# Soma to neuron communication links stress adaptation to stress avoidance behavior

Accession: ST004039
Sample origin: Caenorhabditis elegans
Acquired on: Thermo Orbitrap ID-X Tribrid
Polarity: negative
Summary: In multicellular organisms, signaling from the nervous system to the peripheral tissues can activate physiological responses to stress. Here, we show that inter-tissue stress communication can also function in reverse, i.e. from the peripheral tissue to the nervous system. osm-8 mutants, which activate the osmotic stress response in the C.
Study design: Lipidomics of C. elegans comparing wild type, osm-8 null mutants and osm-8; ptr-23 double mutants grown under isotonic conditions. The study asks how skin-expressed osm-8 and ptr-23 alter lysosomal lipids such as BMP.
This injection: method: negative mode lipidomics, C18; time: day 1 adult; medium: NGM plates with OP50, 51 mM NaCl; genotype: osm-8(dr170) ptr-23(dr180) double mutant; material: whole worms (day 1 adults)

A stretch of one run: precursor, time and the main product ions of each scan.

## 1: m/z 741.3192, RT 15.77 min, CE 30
ProductMz | Relative intensity
--- | ---
80.9168 | 48
140.0135 | 42
265.9073 | 53
277.2166 | 120
278.2192 | 63
279.2321 | 426
281.2485 | 1000
282.2520 | 834
283.2575 | 118
299.3209 | 46
355.7517 | 45
477.3177 | 89
480.3469 | 53

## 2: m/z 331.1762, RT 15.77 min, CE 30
ProductMz | Relative intensity
--- | ---
59.0138 | 1000
73.0298 | 110
77.0353 | 91
271.1190 | 139
331.1760 | 116

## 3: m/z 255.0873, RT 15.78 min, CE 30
ProductMz | Relative intensity
--- | ---
255.1238 | 6
255.1622 | 10
255.1976 | 93
255.2327 | 1000
255.2593 | 18

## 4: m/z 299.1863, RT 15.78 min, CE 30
ProductMz | Relative intensity
--- | ---
59.0139 | 1000
87.0086 | 683
143.0729 | 574
217.0035 | 417

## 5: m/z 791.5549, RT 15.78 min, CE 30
ProductMz | Relative intensity
--- | ---
279.2328 | 1000
466.3334 | 145
597.9328 | 142
728.5617 | 302
773.5039 | 146

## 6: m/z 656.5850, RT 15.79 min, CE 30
ProductMz | Relative intensity
--- | ---
253.2167 | 136
355.3423 | 109
367.3411 | 155
597.5650 | 1000

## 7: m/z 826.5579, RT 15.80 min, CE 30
ProductMz | Relative intensity
--- | ---
140.0116 | 20
179.8651 | 17
196.0379 | 26
220.8329 | 16
269.2478 | 101
279.2329 | 42
281.2138 | 16
281.2484 | 1000
282.2515 | 55
283.2635 | 290
295.2634 | 178
304.3121 | 16
349.0893 | 17
480.3098 | 32
744.5543 | 245
745.5588 | 52

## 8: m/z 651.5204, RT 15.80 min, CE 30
ProductMz | Relative intensity
--- | ---
112.8625 | 898
217.8645 | 924
231.0888 | 1000
261.0660 | 890
350.2591 | 888
361.3255 | 955
373.1773 | 912
614.2882 | 933

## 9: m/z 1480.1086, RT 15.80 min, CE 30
ProductMz | Relative intensity
--- | ---
279.2330 | 1000
280.2371 | 221
281.2505 | 177
466.3310 | 105
728.5579 | 194
729.5593 | 178
1308.1401 | 106

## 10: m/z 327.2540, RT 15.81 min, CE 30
ProductMz | Relative intensity
--- | ---
51.9968 | 236
59.0140 | 690
327.2563 | 1000

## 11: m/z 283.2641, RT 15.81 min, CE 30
ProductMz | Relative intensity
--- | ---
83.0500 | 7
283.2642 | 1000

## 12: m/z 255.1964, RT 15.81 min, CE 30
ProductMz | Relative intensity
--- | ---
87.0089 | 59
255.1969 | 1000

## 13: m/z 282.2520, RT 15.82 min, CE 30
ProductMz | Relative intensity
--- | ---
55.4200 | 76
57.1066 | 88
89.1928 | 77
93.6009 | 86
101.3194 | 76
111.8737 | 95
208.3876 | 71
282.2519 | 1000

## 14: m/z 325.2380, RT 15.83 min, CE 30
ProductMz | Relative intensity
--- | ---
281.2486 | 547
325.2366 | 1000

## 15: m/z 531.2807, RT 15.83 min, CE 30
ProductMz | Relative intensity
--- | ---
59.0138 | 1000
97.0668 | 592
104.8502 | 468
159.1944 | 458
261.8430 | 505
262.2084 | 528
345.9391 | 497
425.6592 | 626
500.4163 | 583

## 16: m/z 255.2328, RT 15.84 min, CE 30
ProductMz | Relative intensity
--- | ---
255.1237 | 9
255.1606 | 14
255.1970 | 112
255.2325 | 1000
255.2594 | 17
255.2871 | 8
255.3019 | 7

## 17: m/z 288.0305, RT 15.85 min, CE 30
ProductMz | Relative intensity
--- | ---
59.0138 | 1000
113.9083 | 19
185.9627 | 55
203.9729 | 113
227.9726 | 163
228.9803 | 41

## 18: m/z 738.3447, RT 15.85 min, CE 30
ProductMz | Relative intensity
--- | ---
94.1525 | 791
126.4312 | 803
147.6534 | 981
187.7882 | 925
215.4577 | 801
326.9206 | 1000
725.7322 | 821

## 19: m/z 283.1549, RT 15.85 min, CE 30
ProductMz | Relative intensity
--- | ---
83.0502 | 1000

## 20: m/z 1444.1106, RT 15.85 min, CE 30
ProductMz | Relative intensity
--- | ---
279.2314 | 534
280.2381 | 194
281.2476 | 1000
282.2534 | 259
305.2495 | 208
323.9933 | 104
714.5535 | 132
720.0497 | 116
926.4357 | 101

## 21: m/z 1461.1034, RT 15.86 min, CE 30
ProductMz | Relative intensity
--- | ---
267.2343 | 84
281.2486 | 1000
282.2512 | 264
283.2647 | 151
295.2653 | 54
376.1545 | 28
714.5465 | 107
715.5510 | 119
744.5554 | 134
745.5599 | 104
1117.5300 | 30

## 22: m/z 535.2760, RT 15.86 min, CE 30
ProductMz | Relative intensity
--- | ---
59.0139 | 1000
63.5554 | 739
72.4843 | 702
112.2414 | 753
118.9596 | 727
121.4872 | 736
160.0022 | 835

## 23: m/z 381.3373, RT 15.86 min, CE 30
ProductMz | Relative intensity
--- | ---
62.5985 | 155
74.4330 | 157
84.6716 | 153
159.0982 | 141
381.3330 | 1000

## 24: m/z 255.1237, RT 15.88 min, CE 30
ProductMz | Relative intensity
--- | ---
153.9368 | 482
255.1231 | 1000

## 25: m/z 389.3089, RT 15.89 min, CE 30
ProductMz | Relative intensity
--- | ---
59.0138 | 1000
87.0086 | 55
369.2864 | 37

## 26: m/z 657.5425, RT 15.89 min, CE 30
ProductMz | Relative intensity
--- | ---
115.4670 | 393
374.7857 | 423
596.5564 | 444
597.5616 | 1000

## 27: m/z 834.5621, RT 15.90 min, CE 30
ProductMz | Relative intensity
--- | ---
168.0429 | 155
169.0463 | 36
241.2176 | 62
269.2487 | 811
269.2857 | 38
270.2528 | 45
283.2643 | 835
284.2657 | 36
297.2790 | 33
305.2487 | 1000
305.2940 | 31
306.2528 | 48
311.2959 | 69
446.3038 | 42
464.3124 | 107
752.5626 | 193
753.5696 | 36
757.6204 | 42
758.6257 | 74
759.6290 | 352
760.6170 | 709
761.6039 | 71

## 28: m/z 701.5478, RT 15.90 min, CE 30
ProductMz | Relative intensity
--- | ---
119.9895 | 783
234.8100 | 865
585.4642 | 779
626.5744 | 1000
672.4621 | 976

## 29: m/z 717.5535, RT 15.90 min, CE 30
ProductMz | Relative intensity
--- | ---
95.8897 | 77
254.2197 | 87
255.2324 | 135
268.2387 | 184
269.2406 | 137
281.2487 | 847
282.2518 | 1000
283.2588 | 300
434.2964 | 76
453.3158 | 95
647.1141 | 71
717.5577 | 248

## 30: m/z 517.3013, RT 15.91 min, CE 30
ProductMz | Relative intensity
--- | ---
59.0139 | 1000
65.9599 | 302
97.0658 | 418
99.0457 | 308
116.0349 | 325
147.0248 | 265
245.2998 | 331

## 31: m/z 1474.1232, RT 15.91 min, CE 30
ProductMz | Relative intensity
--- | ---
267.2329 | 448
281.2502 | 1000
283.2656 | 542
744.5598 | 833

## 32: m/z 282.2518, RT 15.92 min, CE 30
ProductMz | Relative intensity
--- | ---
118.3637 | 73
119.5920 | 83
168.0758 | 68
282.2526 | 1000

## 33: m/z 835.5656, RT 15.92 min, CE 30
ProductMz | Relative intensity
--- | ---
168.0438 | 361
169.0462 | 123
256.8504 | 104
269.2477 | 948
270.2526 | 479
283.2635 | 745
284.2683 | 522
305.2482 | 863
306.2514 | 477
753.5624 | 310
758.6218 | 192
759.6331 | 287
760.6314 | 862
761.6248 | 1000

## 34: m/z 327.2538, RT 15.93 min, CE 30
ProductMz | Relative intensity
--- | ---
59.0141 | 382
102.9844 | 199
113.0611 | 170
262.8286 | 168
309.2443 | 209
327.2563 | 1000

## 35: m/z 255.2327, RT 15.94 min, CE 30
ProductMz | Relative intensity
--- | ---
87.0087 | 6
255.2325 | 1000

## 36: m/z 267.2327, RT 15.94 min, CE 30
ProductMz | Relative intensity
--- | ---
119.9489 | 43
267.2326 | 1000

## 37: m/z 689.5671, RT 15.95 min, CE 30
ProductMz | Relative intensity
--- | ---
74.1052 | 191
241.2171 | 1000
277.1708 | 178
629.5815 | 597

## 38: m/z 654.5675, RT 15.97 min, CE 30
ProductMz | Relative intensity
--- | ---
77.3165 | 168
93.2959 | 137
98.7920 | 156
120.4419 | 140
190.6646 | 159
594.5477 | 1000
595.5469 | 202
654.5766 | 539

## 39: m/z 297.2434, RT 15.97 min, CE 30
ProductMz | Relative intensity
--- | ---
267.1316 | 52
297.2434 | 1000

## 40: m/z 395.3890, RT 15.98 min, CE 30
ProductMz | Relative intensity
--- | ---
67.0166 | 113
341.2160 | 132
358.1687 | 182
395.3936 | 1000

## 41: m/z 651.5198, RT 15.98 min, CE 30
ProductMz | Relative intensity
--- | ---
88.2188 | 867
104.4449 | 1000
187.2715 | 866

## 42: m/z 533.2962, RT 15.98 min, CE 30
ProductMz | Relative intensity
--- | ---
59.0138 | 1000
87.0195 | 535
407.4345 | 476
422.3769 | 554
512.5085 | 570

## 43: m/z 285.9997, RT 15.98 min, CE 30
ProductMz | Relative intensity
--- | ---
59.0140 | 1000
136.8596 | 247
275.7966 | 285

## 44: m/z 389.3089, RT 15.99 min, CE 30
ProductMz | Relative intensity
--- | ---
59.0139 | 1000
132.8602 | 38

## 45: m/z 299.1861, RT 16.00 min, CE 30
ProductMz | Relative intensity
--- | ---
59.0139 | 1000
87.0086 | 702
113.0608 | 320
217.0051 | 414
231.9488 | 295
299.1896 | 814

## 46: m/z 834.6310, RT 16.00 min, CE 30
ProductMz | Relative intensity
--- | ---
168.0429 | 256
169.0473 | 52
170.0488 | 37
269.2502 | 99
283.2654 | 115
305.2505 | 136
757.6246 | 192
758.6275 | 179
759.6299 | 427
760.6321 | 1000
761.6323 | 38

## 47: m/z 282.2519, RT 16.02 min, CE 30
ProductMz | Relative intensity
--- | ---
83.0506 | 81
85.8962 | 66
87.0089 | 97
162.0610 | 69
282.2523 | 1000

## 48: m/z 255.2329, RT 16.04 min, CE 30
ProductMz | Relative intensity
--- | ---
87.0084 | 6
255.2325 | 1000

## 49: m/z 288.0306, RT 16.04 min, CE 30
ProductMz | Relative intensity
--- | ---
59.0138 | 1000
120.9627 | 14
134.8356 | 15
140.8409 | 14
185.9634 | 73
203.9730 | 102
227.9728 | 163
228.9808 | 42

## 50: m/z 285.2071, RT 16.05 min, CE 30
ProductMz | Relative intensity
--- | ---
59.0140 | 836
87.0086 | 354
194.8826 | 204
285.2044 | 1000

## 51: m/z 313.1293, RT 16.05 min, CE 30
ProductMz | Relative intensity
--- | ---
59.0138 | 1000
87.0092 | 283
91.0220 | 434

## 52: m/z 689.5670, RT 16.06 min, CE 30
ProductMz | Relative intensity
--- | ---
74.9668 | 206
151.9324 | 220
168.8019 | 256
185.8531 | 226
226.2740 | 232
227.2017 | 270
241.2169 | 1000
255.2340 | 571

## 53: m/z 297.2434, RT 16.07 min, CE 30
ProductMz | Relative intensity
--- | ---
148.9332 | 43
297.2430 | 1000

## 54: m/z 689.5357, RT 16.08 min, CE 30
ProductMz | Relative intensity
--- | ---
229.5908 | 153
241.2168 | 1000
255.2338 | 422
264.3949 | 163
344.5598 | 165

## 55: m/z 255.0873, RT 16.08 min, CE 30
ProductMz | Relative intensity
--- | ---
211.1702 | 1000

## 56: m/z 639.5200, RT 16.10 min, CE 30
ProductMz | Relative intensity
--- | ---
71.0398 | 347
72.6930 | 382
116.6601 | 412
124.8101 | 433
150.6058 | 331
179.6486 | 321
230.7184 | 332
255.2332 | 1000

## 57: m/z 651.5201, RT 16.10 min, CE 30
ProductMz | Relative intensity
--- | ---
71.3279 | 864
71.7468 | 880
98.8717 | 838
468.8894 | 956
589.6021 | 1000

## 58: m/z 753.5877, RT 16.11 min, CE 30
ProductMz | Relative intensity
--- | ---
305.2120 | 21
305.2487 | 1000
305.2935 | 28
306.2529 | 104
448.3220 | 50
466.3328 | 87

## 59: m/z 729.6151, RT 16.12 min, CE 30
ProductMz | Relative intensity
--- | ---
129.2085 | 186
180.5824 | 266
267.2334 | 604
281.2490 | 1000

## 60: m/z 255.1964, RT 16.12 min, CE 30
ProductMz | Relative intensity
--- | ---
54.0342 | 78
255.1972 | 1000

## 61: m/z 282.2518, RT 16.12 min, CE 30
ProductMz | Relative intensity
--- | ---
52.0688 | 65
183.3527 | 65
282.2522 | 1000

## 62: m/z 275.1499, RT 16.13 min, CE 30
ProductMz | Relative intensity
--- | ---
59.0138 | 569
61.0839 | 297
87.0086 | 321
127.0549 | 285
275.1517 | 1000

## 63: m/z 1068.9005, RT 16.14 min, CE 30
ProductMz | Relative intensity
--- | ---
187.1482 | 160
604.5725 | 950
622.5756 | 376
627.7834 | 200
784.6415 | 1000
785.6404 | 291
